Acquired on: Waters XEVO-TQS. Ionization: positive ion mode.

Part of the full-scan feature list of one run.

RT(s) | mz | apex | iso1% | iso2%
913 | 174.223 | 2.7e7 | - | -
913 | 214.375 | 1.9e7 | - | -
913 | 458.909 | 1.7e7 | - | -
914 | 229.935 | 2.3e7 | - | -
914 | 213.926 | 2.0e7 | - | -
914 | 132.981 | 1.9e7 | - | -
914 | 133.173 | 1.8e7 | - | -
914 | 414.987 | 1.5e7 | - | -
915 | 240.565 | 2.3e7 | - | -
915 | 256.830 | 1.9e7 | - | -
915 | 630.174 | 1.9e7 | - | -
915 | 680.752 | 1.9e7 | - | -
915 | 458.397 | 1.8e7 | - | -
915 | 458.269 | 1.6e7 | - | -
916 | 230.384 | 2.2e7 | - | -
916 | 676.526 | 1.5e7 | - | -
917 | 239.797 | 2.5e7 | - | -
917 | 229.999 | 2.5e7 | - | -
917 | 230.256 | 2.4e7 | - | -
917 | 459.486 | 1.7e7 | - | -
917 | 481.319 | 1.6e7 | - | -
917 | 415.115 | 1.5e7 | - | -
918 | 229.807 | 2.1e7 | - | -
918 | 457.885 | 1.8e7 | - | -
918 | 277.385 | 1.7e7 | - | -
918 | 366.773 | 1.5e7 | - | -
919 | 229.743 | 2.1e7 | - | -
919 | 630.686 | 1.6e7 | - | -
919 | 676.398 | 1.6e7 | - | -
920 | 257.022 | 2.1e7 | - | -
920 | 467.361 | 1.9e7 | - | -
920 | 277.065 | 1.9e7 | - | -
920 | 132.789 | 1.8e7 | - | -
920 | 467.169 | 1.7e7 | - | -
921 | 257.086 | 2.2e7 | - | -
921 | 256.894 | 2.1e7 | - | -
921 | 257.214 | 2.1e7 | - | -
921 | 356.720 | 2.0e7 | - | -
921 | 256.702 | 1.6e7 | - | -
921 | 414.923 | 1.6e7 | - | -
